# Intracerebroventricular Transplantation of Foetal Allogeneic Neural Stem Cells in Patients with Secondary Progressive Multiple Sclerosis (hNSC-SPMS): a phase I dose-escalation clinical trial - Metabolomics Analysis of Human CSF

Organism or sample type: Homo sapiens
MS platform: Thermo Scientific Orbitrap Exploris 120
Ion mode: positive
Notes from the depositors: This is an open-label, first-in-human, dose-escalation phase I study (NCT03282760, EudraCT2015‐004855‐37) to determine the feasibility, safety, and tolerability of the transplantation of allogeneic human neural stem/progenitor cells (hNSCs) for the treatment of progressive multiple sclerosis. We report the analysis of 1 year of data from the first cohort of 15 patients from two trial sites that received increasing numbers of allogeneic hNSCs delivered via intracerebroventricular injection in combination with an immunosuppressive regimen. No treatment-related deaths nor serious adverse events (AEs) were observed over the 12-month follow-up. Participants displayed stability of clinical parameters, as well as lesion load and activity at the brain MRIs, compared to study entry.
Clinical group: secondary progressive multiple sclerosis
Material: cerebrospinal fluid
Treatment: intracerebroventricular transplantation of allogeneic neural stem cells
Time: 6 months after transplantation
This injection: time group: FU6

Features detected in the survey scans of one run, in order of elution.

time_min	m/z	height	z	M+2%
2.20	122.9697	5.3e4	-	-
2.21	83.0605	3.2e5	-	-
2.21	87.0918	1.2e5	-	-
2.21	99.0138	1.0e5	-	-
2.21	332.2197	5.9e4	-	-
2.21	171.1379	4.0e5	-	-
2.22	116.0528	6.2e5	-	-
2.22	185.1356	4.5e5	-	-
2.22	167.1251	2.6e5	-	-
2.22	413.2876	1.4e5	-	-
2.22	406.7480	5.9e5	2	-
2.22	407.7567	2.1e5	-	-
2.22	90.0084	1.1e5	-	-
2.22	298.3469	1.1e5	-	-
2.22	111.5218	5.8e4	-	-
2.23	188.0921	6.9e5	-	-
2.23	114.0735	5.5e5	-	-
2.23	167.0554	1.8e5	-	-
2.23	419.7564	1.7e5	2	-
2.23	149.0448	1.6e5	-	-
2.23	190.0713	1.0e5	-	-
2.23	790.2488	8.7e4	-	-
2.23	189.0917	7.5e4	-	-
2.23	201.1849	7.0e4	-	-
2.23	767.0694	5.3e4	-	-
2.23	179.1066	2.1e5	-	-
2.23	269.1723	2.1e5	-	-
2.23	821.0846	5.2e4	-	-
2.23	754.0609	5.0e4	-	-
2.24	103.9555	6.0e5	-	-
2.24	137.1326	1.4e5	-	-
2.24	305.1723	1.1e5	-	-
2.24	323.1466	2.5e5	-	-
2.24	772.0762	9.3e4	-	-
2.24	318.1911	5.9e4	-	-
2.25	113.0711	4.8e5	-	-
2.25	124.0871	2.0e5	-	-
2.25	83.0605	1.6e5	-	-
2.25	269.1383	8.2e4	-	-
2.25	87.0918	8.0e4	-	-
2.25	301.1646	6.8e4	-	-
2.25	212.2009	4.3e5	-	-
2.25	256.2271	4.3e5	-	-
2.25	794.0614	2.1e5	-	-
2.25	781.0535	1.9e5	-	-
2.25	278.2090	1.4e5	-	-
2.25	329.2686	1.1e5	-	-
2.25	369.2613	7.4e4	-	-
2.25	799.5434	6.4e4	-	-
2.25	111.5215	6.4e4	-	-
2.25	268.2272	2.2e5	-	-
2.25	770.0625	1.9e5	2	-
2.25	785.0850	8.5e4	-	-
2.25	327.2143	8.1e4	-	-
2.25	806.0609	7.9e4	-	-
2.25	850.2522	6.5e4	-	-
2.25	388.3422	5.2e4	-	-
2.26	278.2479	2.6e5	1	-
2.26	281.1384	1.4e5	-	-
2.26	505.0871	1.3e5	1	21
2.26	318.2404	1.2e5	-	-
2.26	785.5296	7.7e4	-	-
2.26	851.2521	6.0e4	1	-
2.26	791.2494	5.8e4	-	-
2.26	798.5977	5.0e4	-	-
2.26	235.1329	1.5e5	-	-
2.26	352.3211	9.1e4	1	-
2.26	111.5216	6.8e4	-	-
2.26	786.5376	6.4e4	2	-
2.26	811.5445	5.8e4	2	-
2.27	288.2534	5.4e5	-	-
2.27	269.1748	3.0e5	-	-
2.27	183.0804	2.6e5	-	-
2.27	159.9692	2.2e5	-	-
2.27	433.2653	6.2e4	-	-
2.27	563.7908	6.2e4	2	-
2.27	800.0456	6.1e4	-	-
2.27	798.0305	5.6e4	2	-
2.27	817.5919	5.0e4	-	-
2.27	298.0819	7.5e5	-	-
2.27	141.9587	6.9e5	-	-
2.27	224.0632	6.5e5	-	-
2.27	299.0618	5.9e5	-	-
2.27	329.2299	5.7e5	1	-
2.27	234.1619	4.8e5	-	-
2.27	281.0511	2.4e5	-	-
2.27	307.2479	1.7e5	-	-
2.27	322.0778	1.7e5	-	-
2.27	236.1590	1.6e5	-	-
2.27	300.0610	1.3e5	-	-
2.27	198.1852	1.2e5	-	-
2.27	332.1196	1.1e5	-	-
2.27	180.9898	1.1e5	-	-
2.27	315.0930	9.9e4	-	-
2.27	301.0586	7.3e4	-	-
2.27	324.2745	7.2e4	-	-
2.28	337.0751	6.9e5	-	-
2.28	236.1104	5.7e5	-	-
2.28	338.0737	1.0e5	-	-
2.28	339.0719	8.9e4	-	-
2.28	373.2561	5.7e4	-	-
2.28	367.2455	2.3e5	1	-
2.28	249.1824	2.0e5	-	-
2.28	179.1542	1.7e5	-	-
2.28	227.2005	1.5e5	-	-
2.28	327.2531	1.1e5	-	-
2.28	433.0474	8.6e4	-	-
2.28	307.1880	8.0e4	-	-
2.28	205.1586	7.6e4	-	-
2.28	187.1481	6.2e4	-	-
2.28	252.1202	5.9e4	-	-
2.29	343.7875	2.3e5	-	-
2.29	792.5522	1.6e5	-	-
2.29	352.2910	1.4e5	-	-
2.29	415.0369	5.6e4	-	-
2.29	207.0176	5.4e4	-	-
2.29	237.1850	5.1e4	-	-
2.29	112.0181	2.7e5	-	-
2.29	795.5741	2.6e5	-	-
2.29	214.1260	1.5e5	-	-
2.29	299.2581	1.5e5	-	-
2.29	277.1774	6.8e4	-	-
2.29	753.5567	5.4e4	-	-
2.29	210.1852	5.1e4	-	-
2.29	100.5101	5.0e4	-	-
2.29	111.0204	7.4e5	-	-
2.29	391.0912	4.9e5	-	-
2.29	264.0354	4.3e5	-	-
2.29	294.2428	2.4e5	1	-
2.29	316.2247	1.8e5	-	-
2.29	284.5486	1.6e5	-	-
2.29	99.0139	1.2e5	-	-
2.29	111.5221	7.0e4	-	-
2.30	186.1852	4.3e5	-	-
2.30	563.0902	4.0e5	1	28
2.30	558.1347	3.9e5	-	-
2.30	327.2143	2.1e5	-	-
2.30	195.1016	2.0e5	-	-
2.30	199.1692	1.7e5	-	-
2.30	560.1316	1.6e5	-	-
2.30	523.0974	1.5e5	1	-
2.30	182.0092	2.8e5	-	-
2.30	299.0617	2.7e5	-	-
2.30	350.3054	1.7e5	-	-
2.30	406.3381	5.0e4	-	-
2.31	225.0429	1.5e5	-	-
2.31	797.0847	1.2e5	-	-
2.31	260.0182	7.6e4	-	-
2.31	491.0854	6.8e4	-	-
2.31	821.5889	5.8e4	-	-
2.31	912.1976	5.0e4	-	-
2.31	315.0930	4.3e5	-	-
2.31	355.0700	1.9e5	-	-
2.31	595.1375	1.1e5	1	43
2.31	248.0589	8.2e4	-	-
2.32	113.0711	4.0e5	-	-
2.32	124.0871	3.1e5	-	-
2.32	644.1901	2.4e5	1	36
2.32	473.0400	8.7e4	-	-
2.32	373.0807	5.7e4	-	-
2.32	291.1956	7.4e5	-	-
2.32	276.1595	5.9e5	-	-
2.32	332.3313	2.2e5	-	-
2.32	926.2490	1.4e5	1	59
2.32	451.0581	1.1e5	-	-
2.32	931.2047	1.0e5	1	59
2.32	406.2929	7.7e4	-	-
2.32	649.1456	5.3e4	-	-
2.33	688.1619	8.1e5	1	38
2.33	485.1129	2.4e5	1	-
2.33	111.5220	6.8e4	-	-
2.33	480.1573	5.6e4	-	-
2.33	628.1952	6.4e5	1	32
2.33	633.1506	5.0e5	1	34
2.33	368.3159	1.2e5	-	-
2.33	364.2847	8.2e4	-	-
2.33	404.2773	5.3e4	-	-
2.34	113.0711	5.1e5	-	-
2.34	693.1174	4.7e5	1	38
2.34	429.3769	2.7e5	-	-
2.34	357.0492	2.6e5	-	-
2.34	358.0483	6.5e4	-	-
2.34	333.3345	6.4e4	-	-
2.34	429.0888	6.9e5	1	-
2.34	251.1278	6.8e4	-	-
2.34	124.0870	3.5e5	-	-
2.34	83.0605	2.7e5	-	-
2.34	178.0685	1.8e5	-	-
2.35	367.2455	1.1e5	-	-
2.35	319.2244	6.2e4	-	-
2.35	419.1831	4.2e5	-	-
2.35	414.2276	3.8e5	-	-
2.35	309.2061	3.5e5	-	-
2.35	198.1852	1.2e5	-	-
2.36	428.3736	8.5e5	-	-
2.36	280.2635	2.7e5	1	-
2.36	320.2560	1.4e5	-	-
2.36	366.3002	1.2e5	-	-
2.36	388.2824	9.0e4	-	-
2.36	431.2982	6.0e4	-	-
2.36	113.0711	2.5e5	-	-
2.36	124.0870	2.4e5	-	-
2.36	387.2718	1.7e5	-	-
2.36	83.0605	1.6e5	-	-
2.36	382.3165	6.3e4	-	-
2.37	209.1536	6.0e5	-	-
2.37	147.9774	1.3e5	-	-
2.37	597.1167	5.3e4	-	-
2.37	343.2456	3.1e5	-	-
2.37	637.1092	1.9e5	1	30
2.37	338.2903	1.1e5	-	-
2.37	579.1059	8.6e4	1	-
2.38	289.1540	4.2e5	1	-
2.38	277.2374	3.6e5	1	7
2.38	249.1850	3.5e5	-	-
2.38	294.2639	3.4e5	-	-
2.38	795.0691	2.2e5	-	-
2.38	211.1094	9.7e4	-	-
2.38	267.1720	8.9e5	1	-
2.38	103.9555	8.0e5	-	-
2.38	241.1774	4.8e5	-	-
2.38	255.1931	4.4e5	-	-
2.38	90.9768	3.7e5	-	-
2.38	105.9537	3.7e5	-	-
2.38	796.0773	2.8e5	-	-
2.38	145.9792	2.5e5	-	-
2.38	330.1806	6.5e4	-	-
2.38	746.1553	6.2e4	1	-
2.38	553.3454	5.8e4	-	-
2.38	745.1546	5.7e4	-	-
2.38	123.9645	8.4e5	1	-
2.38	147.9836	7.0e5	-	-
2.38	235.1693	4.1e5	-	-
2.38	355.2844	2.4e5	-	-
2.38	487.0921	1.7e5	-	-
2.38	528.8547	1.3e5	2	-
2.38	531.3324	9.4e4	2	-
2.38	864.2671	9.0e4	1	-
2.38	819.0690	8.2e4	2	-
2.38	869.2230	6.8e4	-	-
2.38	727.1435	5.7e4	1	-
2.38	762.1809	5.5e4	1	53
2.39	318.2404	6.3e5	1	-
2.39	296.2585	5.3e5	1	-
2.39	793.5592	2.5e5	-	-
2.39	390.2980	1.7e5	1	-
2.39	277.1800	9.8e4	-	-
2.39	392.3136	6.1e4	-	-
2.39	278.2479	5.7e4	-	-
2.39	397.2925	7.3e5	1	-
2.39	357.3001	3.1e5	-	-
2.39	339.2894	9.0e4	-	-
2.39	632.1543	6.5e4	-	-
2.40	365.1360	1.0e5	-	-
2.40	807.5718	8.9e5	-	-
2.40	298.0820	7.2e5	1	10
2.40	226.9515	7.1e5	-	-
2.40	833.5867	6.2e5	-	-
2.40	149.0448	5.4e5	-	-
2.40	479.0814	5.3e5	1	15
2.40	725.5574	4.3e5	-	-
2.40	190.0714	4.3e5	-	-
2.40	830.5677	3.8e5	1	-
2.40	443.0313	3.6e5	-	-
2.40	754.5363	3.3e5	1	-
2.40	417.3452	2.7e5	-	-
2.40	741.1959	2.3e5	-	-
2.40	850.5548	2.0e5	1	-
2.40	856.5832	1.9e5	1	-
2.40	788.5571	1.9e5	1	-
2.40	876.5708	1.6e5	1	-
2.40	816.5884	1.4e5	1	-
2.40	872.5398	1.4e5	1	-
2.40	158.9640	1.4e5	-	-
2.40	790.5735	1.3e5	1	-
2.40	751.5729	1.3e5	1	-
2.40	814.5730	1.1e5	-	-
2.40	833.6508	1.1e5	1	-
2.40	393.1053	1.1e5	-	-
2.40	818.6054	1.1e5	-	-
2.40	375.0949	1.0e5	-	-
2.40	835.6667	1.0e5	-	-
2.40	764.5570	9.8e4	-	-
2.40	818.5681	9.0e4	-	-
2.40	362.9265	8.0e4	-	-
2.40	900.5711	7.9e4	-	-
2.40	222.0191	5.7e4	-	-
2.40	753.5887	5.4e4	-	-
2.41	406.1385	5.2e5	1	20
2.41	427.0679	3.2e5	-	-
2.41	415.0871	1.7e5	-	-
2.41	135.0029	9.3e4	-	-
2.41	168.0550	8.3e4	-	-
2.41	338.1091	6.3e4	-	-
2.41	150.0444	5.0e4	-	-
2.41	209.1536	1.2e5	-	-
2.41	863.5704	6.6e4	-	-
2.42	355.2844	5.9e5	1	-
2.42	124.0871	5.0e5	-	-
2.42	113.0711	5.0e5	-	-
2.42	390.3216	1.7e5	-	-
2.42	361.2222	8.6e4	-	-
2.42	313.2350	5.2e4	-	-
2.42	399.2507	7.4e5	-	-
2.42	383.2042	4.3e5	-	-
2.42	239.0950	2.6e5	-	-
2.43	421.2327	7.7e5	-	-
2.43	192.0842	1.1e5	-	-
2.43	373.1048	9.8e4	-	-
2.43	261.1309	6.2e4	-	-
2.43	158.0964	9.4e4	-	-
2.43	539.1289	5.1e5	-	-
2.43	637.1089	3.5e5	1	-
2.44	564.1076	3.1e5	1	-
2.44	692.1454	2.5e5	-	-
2.44	739.1066	2.2e5	-	-
2.44	370.0569	1.4e5	2	-
2.44	207.0318	1.1e5	-	-
2.44	79.0291	9.3e4	-	-
2.44	299.0618	5.7e5	-	-
2.44	689.1854	1.4e5	-	-
2.44	731.4919	1.4e5	-	-
2.45	729.1514	8.8e5	-	-
2.45	775.1569	6.0e5	-	-
2.45	776.1576	5.0e5	1	30
2.45	359.0285	4.3e5	-	-
2.45	724.1439	4.0e5	1	34
2.45	308.0258	3.9e5	-	-
2.45	322.0778	3.0e5	-	-
2.45	447.0999	2.6e5	1	-
2.45	691.1403	2.3e5	-	-
2.45	740.1073	2.1e5	-	-
2.45	300.0612	1.6e5	-	-
2.45	301.0585	1.5e5	-	-
2.45	73.0465	9.0e4	-	-
2.45	361.0253	8.7e4	-	-
2.45	248.0590	8.3e5	-	-
2.45	315.0931	5.5e5	-	-
2.45	224.0632	5.4e5	-	-
2.45	723.1436	5.3e5	-	-
2.45	167.0555	2.3e5	-	-
2.45	693.1473	2.0e5	1	-
2.45	373.0806	1.9e5	-	-
2.45	671.1532	1.4e5	1	-
2.45	406.2931	1.4e5	-	-
2.45	341.0183	1.2e5	-	-
2.45	264.0903	1.2e5	-	-
2.45	317.0898	1.1e5	-	-
2.45	731.2266	1.1e5	-	-
2.45	67.0416	7.4e4	-	-
2.46	326.3782	2.1e5	-	-
2.46	249.0585	1.1e5	-	-
2.46	563.1074	7.7e5	-	-
2.46	556.1558	5.6e5	1	-
2.46	730.1519	5.1e5	1	-
2.47	728.2297	5.4e5	-	-
2.47	416.3735	4.4e5	1	-
2.47	401.2875	4.2e5	-	-
2.47	382.0445	3.9e5	-	-
2.47	281.0514	2.2e5	-	-
2.47	716.2293	1.6e5	1	-
2.47	811.6690	1.3e5	-	-
2.47	843.1437	1.3e5	-	-
2.47	360.0281	1.1e5	-	-
2.47	130.5334	8.3e4	-	-
2.47	521.1183	6.4e5	1	37
2.47	357.2613	5.7e5	-	-
2.47	729.2301	4.2e5	1	-
2.47	80.0369	2.2e5	-	-
2.47	225.0430	1.2e5	-	-
2.47	141.9587	9.0e4	-	-
2.47	99.0138	8.5e4	-	-
2.47	313.2350	8.9e5	1	-
2.47	355.2844	3.0e5	-	-
2.47	109.0225	8.0e4	-	-
2.48	80.0495	4.5e5	-	-
2.48	174.1277	1.5e5	-	-
2.48	539.1293	1.3e5	-	-
2.48	547.0591	1.3e5	-	-
2.48	370.3315	1.0e5	-	-
2.48	170.0964	9.9e4	-	-
2.48	820.0767	8.1e4	-	-
2.48	501.1079	3.1e5	-	-
2.48	269.2087	2.7e5	-	-
2.48	866.2656	9.1e4	-	-
2.48	100.1123	7.1e4	-	-
2.48	213.1418	5.9e4	-	-
2.48	763.5948	5.3e4	-	-
2.48	88.0758	5.2e4	-	-
2.49	392.3137	1.4e5	-	-
2.49	769.5937	7.2e4	-	-
2.49	926.2483	6.6e4	-	-
2.49	99.5122	5.6e4	-	-
2.50	111.0204	2.0e5	-	-
2.50	845.1135	6.9e4	-	-
2.50	742.5752	6.0e4	-	-
2.50	141.1023	5.0e4	-	-
2.50	394.3293	1.1e5	-	-
2.50	819.5738	1.0e5	-	-
2.50	343.7875	8.8e4	-	-
